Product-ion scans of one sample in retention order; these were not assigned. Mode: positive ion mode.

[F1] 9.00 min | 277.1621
91.0498 5
102.0457 9
105.0632 8
107.0556 9
108.0641 6
109.0686 9
115.0495 6
117.0515 5
121.0752 7
122.0822 11
123.0900 17
128.0479 8
129.0669 10
136.0827 4
141.0723 5
153.1523 5
181.1224 4
258.1689 6
260.0713 9
262.1375 5
275.1512 16
277.1616 100

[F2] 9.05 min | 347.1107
91.0544 37
108.0822 26
130.0685 36
132.0771 34
143.0527 28
244.0246 26
272.7027 25
279.1162 42
280.1026 27
285.1246 42
299.1002 27
300.1105 52
301.0945 30
304.1441 26
317.0682 100
320.1828 27
327.1392 28
328.1338 33
328.2286 45
329.1578 38
330.2012 44
345.1349 45

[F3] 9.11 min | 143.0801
63.3547 9
79.9897 11
112.0100 15
113.0250 100
116.4724 6

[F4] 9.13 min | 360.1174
95.0565 46
108.0487 41
112.0669 41
120.0850 44
121.0685 47
130.0588 80
144.0443 43
263.1189 44
272.0742 46
273.1018 51
278.1915 54
294.0128 41
299.1165 43
300.1475 100
307.1790 40
325.1705 44
331.1618 43
340.1544 49
342.1265 66
343.0950 52
344.1579 86
356.1550 47

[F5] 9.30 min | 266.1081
91.0443 42
94.9698 25
95.0859 36
105.0635 37
107.0299 44
109.0721 29
111.0128 67
112.0196 100
115.9246 15
116.0835 18
116.9296 11
117.0807 41
118.0512 51
128.0318 28
132.0628 33
134.0435 29
146.0688 26
149.1033 30
166.1043 41
188.0241 28
250.1388 30
264.1516 31

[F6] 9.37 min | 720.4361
130.0639 1
284.1407 3
296.1413 1
354.1221 1
382.1066 1
405.2121 1
412.3184 1
423.1953 1
434.1332 1
435.1217 1
436.1921 1
437.1354 1
438.0887 1
438.1938 1
439.2056 1
440.2257 1
441.1921 2
574.3810 1
704.4249 1
717.3801 1
718.4082 2
720.4296 100

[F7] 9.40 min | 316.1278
93.0666 17
100.9472 16
103.0488 22
105.0679 19
107.0595 15
130.0600 15
132.0460 29
255.0980 20
260.1211 15
263.0858 16
270.1273 18
271.1194 20
272.1153 17
273.0477 17
280.0886 19
283.1020 27
291.1324 15
298.1489 100
299.0940 57
300.1300 25
307.1118 18
314.1224 46

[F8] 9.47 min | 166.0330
92.0434 7
95.0575 12
97.0041 68
97.0743 37
98.0803 6
103.1068 2
104.0430 6
111.0526 6
121.0493 6
124.0609 12
124.9361 3
125.0033 39
125.0716 100
148.0622 4
151.0118 6
166.0359 20

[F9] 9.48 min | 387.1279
90.9855 6
91.0499 48
99.0240 6
105.0275 5
110.0336 10
115.0546 4
137.0446 100
138.0519 7
269.1289 5
275.1397 8
293.0811 5
295.1518 4
310.2139 4
343.1407 6
345.0515 5
354.2442 5
368.1443 4
370.1633 4
371.1033 7
372.1597 5
384.2169 4
385.2015 10

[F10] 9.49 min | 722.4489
98.0903 2
284.1198 3
285.1402 2
330.1543 2
354.1239 2
387.2349 1
391.3715 2
394.3008 2
407.1761 1
409.1028 2
412.3086 2
414.3353 2
436.1444 2
437.1855 2
439.1927 2
440.1524 2
441.1587 2
557.1995 2
576.3796 2
704.4137 2
720.4296 37
722.4447 100

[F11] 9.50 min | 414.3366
98.0944 11
108.0373 3
110.0613 2
120.0106 2
125.0680 4
130.0587 5
266.0542 2
272.1354 3
276.1022 2
285.1461 3
326.0901 3
328.1501 3
352.1783 2
355.2021 2
370.1969 3
380.2983 3
395.2343 4
396.1861 2
397.1814 3
398.1585 3
412.3019 12
414.3340 100

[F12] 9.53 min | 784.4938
308.0153 4
311.1377 3
337.1409 4
337.8327 4
353.2047 4
393.1436 4
397.2438 5
433.1409 6
433.2588 4
441.2376 5
468.1802 4
485.2844 6
504.0610 4
515.1520 4
573.1935 6
583.0800 3
614.1998 6
644.2415 3
676.2309 4
767.4575 36
768.4647 21
784.4852 100

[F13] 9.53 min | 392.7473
91.0534 55
119.0833 27
122.0506 30
129.0721 25
133.0873 32
141.0596 24
143.0778 35
255.1296 24
257.1287 47
261.1412 32
262.1199 25
264.0864 33
275.0499 25
307.1017 41
317.3011 26
326.0938 25
331.0857 65
345.1324 25
349.0706 34
373.0802 25
390.1381 33
391.1640 100

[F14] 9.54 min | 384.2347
91.0510 16
107.0355 6
111.0659 10
134.0524 8
266.1014 9
268.1122 6
274.1063 9
280.0872 13
281.1796 7
290.0401 6
292.1252 6
298.0947 80
299.0935 33
300.0988 16
315.2199 6
320.1061 16
364.1402 34
365.1469 28
366.2115 9
368.1541 9
371.2201 7
382.1577 100

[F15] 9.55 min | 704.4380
310.1152 4
324.1362 3
325.1527 2
334.0739 3
338.1183 2
345.1389 2
357.1091 3
366.1830 4
368.1493 3
382.1407 2
389.1144 3
390.1512 2
395.1854 2
400.1206 2
418.1683 3
479.1896 3
539.2407 3
546.1600 2
558.3771 3
606.2139 3
702.3617 4
704.4355 100

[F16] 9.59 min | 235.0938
95.0707 28
96.0417 24
105.0717 82
115.0491 86
116.0682 25
117.0508 24
118.0463 25
120.0491 49
121.0717 29
122.0316 25
128.0537 55
132.0732 28
134.0859 29
135.0819 25
136.0511 23
141.0511 25
149.1119 46
151.0813 27
178.0656 52
205.0754 44
206.0965 64
235.0916 100

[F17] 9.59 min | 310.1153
99.0378 29
103.0553 25
105.0489 31
109.0517 100
111.0877 62
114.0528 39
116.0532 28
120.0836 32
123.1031 33
140.0496 36
145.0965 29
183.0675 29
254.1218 34
264.1174 59
266.0830 36
275.1132 29
279.0870 30
291.1512 38
292.0959 55
293.1089 33
308.1115 67
308.3248 36

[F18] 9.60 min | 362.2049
96.0398 38
105.0280 37
109.0739 58
110.0765 42
148.0803 56
161.0215 53
275.0788 38
275.2021 39
297.1243 39
298.1379 57
301.1220 81
302.1107 53
303.0942 98
315.1884 37
320.1653 37
333.0434 41
343.1006 47
345.1468 59
346.1609 75
348.1913 100
360.1244 94
360.2029 68

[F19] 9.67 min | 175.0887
89.0326 13
92.0282 40
94.0624 19
99.0643 10
104.0465 100
105.0400 14
107.0482 33
113.0115 19
119.0518 19
128.0429 21
131.0607 30
132.0424 13
148.0605 16

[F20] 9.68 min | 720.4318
287.1379 1
293.0971 1
299.1422 1
331.1220 1
371.1298 1
396.3246 1
410.2817 1
412.3286 1
424.1541 1
479.1892 1
480.1218 1
511.0682 1
554.1904 1
574.3666 2
575.3755 1
701.3273 1
704.4834 1
717.4235 1
718.2388 2
718.4162 3
718.6415 1
720.4298 100

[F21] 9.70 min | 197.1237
91.0483 46
92.0206 17
93.0594 75
95.0801 32
104.0560 49
105.0682 86
106.0570 50
107.0789 100
109.0714 59
115.0489 42
117.0667 35
118.0729 36
118.8759 11
120.0383 23
124.0348 15
129.0576 16
136.1214 21
138.1224 24
143.0692 14
154.0533 22
179.1160 26
197.1222 12

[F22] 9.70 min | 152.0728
91.0489 13
92.9949 3
93.0522 100
94.0550 35
99.0046 8
103.0137 25
105.0709 15
110.0560 8
117.0663 10
119.0127 43
120.0269 15
121.0538 8

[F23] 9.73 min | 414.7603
98.0907 58
120.0370 35
129.0546 30
259.0978 33
272.1451 31
277.1183 69
284.1227 32
301.2072 38
308.1278 49
311.1172 33
324.1256 32
326.1267 41
350.2367 31
351.1185 40
354.1324 33
371.2779 33
379.1574 43
395.2002 47
397.1445 48
412.1506 75
412.3227 100
413.1661 66

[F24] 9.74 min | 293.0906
91.0462 1
96.0837 1
103.0525 1
105.0266 1
107.0470 2
109.0741 2
111.0746 1
112.0699 1
121.0721 1
126.0822 1
130.0578 1
137.0970 1
177.8806 1
249.0788 1
250.0754 2
260.0556 1
274.1307 1
275.0836 16
276.0813 5
277.0753 1
291.1423 2
293.0919 100

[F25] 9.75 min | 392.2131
93.0658 3
103.0498 3
119.0571 3
120.0820 6
190.1417 3
257.0846 3
269.1091 3
279.1567 3
283.1398 3
284.1352 4
296.0002 3
298.0671 3
314.1171 3
323.1709 3
334.1741 13
356.2077 8
359.1329 3
374.2346 10
375.1219 6
377.1375 4
390.1560 8
392.2134 100

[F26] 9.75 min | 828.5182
133.0893 42
294.2349 35
303.0033 35
365.1874 37
415.1291 45
427.0635 37
443.2109 49
444.1769 50
445.1530 39
453.2031 45
488.3081 36
493.2353 37
495.1683 39
505.1381 37
509.1180 49
524.1904 52
525.1459 39
553.1281 47
592.3479 41
812.4798 100
813.4847 53
814.5026 43

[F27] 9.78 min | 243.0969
91.0499 7
92.0553 2
102.0410 8
103.0515 100
104.0500 26
105.0531 4
116.0483 27
117.0546 12
118.0623 31
119.0628 5
128.0481 6
129.0492 4
130.0618 18
131.0662 3
134.0583 2
143.0606 4
145.0746 12
157.0704 3
172.0886 5

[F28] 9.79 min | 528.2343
130.0634 100
131.0661 11
132.0770 3
145.0745 2
172.0871 10
243.0910 11
284.1334 3
286.1547 73
287.1552 15

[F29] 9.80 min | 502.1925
92.0358 13
130.0587 13
131.0659 30
172.0889 71
198.0615 27
216.0698 25
243.0886 100
244.0800 34
286.1397 25
326.1580 15
342.1447 11
356.0152 11
359.0907 12
369.1611 18
373.1059 20
407.1831 12
414.1663 10
441.1569 16
454.0931 17
467.2821 14
486.1378 16
500.2089 22

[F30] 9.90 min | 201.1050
92.9614 37
100.0749 27
102.0574 42
103.0478 73
104.0589 37
105.0310 51
107.0550 40
108.0612 44
110.0851 41
115.0510 60
116.0536 46
118.0614 45
119.8774 13
122.9556 13
125.0709 40
128.0512 40
131.0486 100
144.0732 48
160.1068 47

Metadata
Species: Bacillus subtilis
MS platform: micrOTOF-Q II
Material: bacterial culture extract
Medium: A1 liquid medium
Insecticidal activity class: C
Extract: ethyl acetate
Method: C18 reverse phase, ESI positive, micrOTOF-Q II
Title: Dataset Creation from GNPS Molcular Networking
